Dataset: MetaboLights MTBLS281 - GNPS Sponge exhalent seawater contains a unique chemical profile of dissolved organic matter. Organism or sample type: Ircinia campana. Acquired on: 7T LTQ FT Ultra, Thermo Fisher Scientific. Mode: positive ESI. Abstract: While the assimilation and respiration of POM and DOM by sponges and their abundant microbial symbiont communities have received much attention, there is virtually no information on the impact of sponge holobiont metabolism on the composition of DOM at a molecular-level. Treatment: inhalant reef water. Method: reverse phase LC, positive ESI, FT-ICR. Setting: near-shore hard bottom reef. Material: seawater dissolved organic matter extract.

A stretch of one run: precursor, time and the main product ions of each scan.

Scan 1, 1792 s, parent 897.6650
378.225:462;
518.905:999;
526.562:524;
531.262:650;
629.325:490;
751.189:538;
761.250:684;
854.085:769;
867.782:953;
879.559:632

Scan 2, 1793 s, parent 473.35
382.173:101;
413.225:927;
427.199:144;
430.307:130;
431.231:999;
445.308:81;
446.072:100;
454.299:115;
455.195:339;
456.396:247

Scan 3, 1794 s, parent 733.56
312.974:338;
365.320:350;
443.224:385;
478.407:449;
513.312:356;
540.178:525;
689.372:453;
701.530:353;
715.271:999;
716.108:888

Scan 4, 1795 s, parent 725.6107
221.214:103;
345.417:120;
430.951:999;
436.366:131;
445.204:96;
449.126:180;
623.225:96;
681.322:215;
707.322:381;
708.539:106

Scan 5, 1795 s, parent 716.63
293.305:435;
361.190:859;
367.212:548;
422.075:999;
496.201:428;
540.320:588;
599.231:498;
642.891:634;
672.228:800;
699.214:439

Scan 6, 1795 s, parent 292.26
219.116:999;
233.047:66;
246.143:54;
248.261:75;
249.094:64;
250.103:42;
264.107:115;
265.056:53;
274.170:309;
275.119:232

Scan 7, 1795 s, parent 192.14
122.085:224;
136.015:444;
147.009:129;
149.094:302;
149.972:887;
151.149:343;
161.130:128;
164.015:657;
174.076:999;
175.050:457

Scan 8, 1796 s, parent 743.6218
435.223:188;
535.573:200;
595.722:182;
611.044:217;
643.611:236;
653.839:200;
669.249:180;
697.164:230;
711.083:226;
725.422:999

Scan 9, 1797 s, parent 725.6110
430.929:317;
432.023:999;
446.352:166;
475.130:126;
488.283:114;
515.213:143;
517.915:121;
522.924:146;
599.703:171;
690.226:138

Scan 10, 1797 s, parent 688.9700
249.042:256;
399.002:285;
401.088:397;
569.177:241;
626.485:271;
643.592:320;
645.048:297;
652.295:474;
670.210:853;
671.458:999

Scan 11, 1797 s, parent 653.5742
335.294:55;
383.174:80;
509.515:57;
584.784:63;
595.867:61;
609.447:76;
626.365:60;
635.268:193;
636.134:77;
653.574:999

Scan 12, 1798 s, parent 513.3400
295.103:171;
372.042:153;
441.167:264;
454.405:138;
469.245:380;
470.276:298;
485.387:208;
486.152:138;
495.132:999;
496.167:502
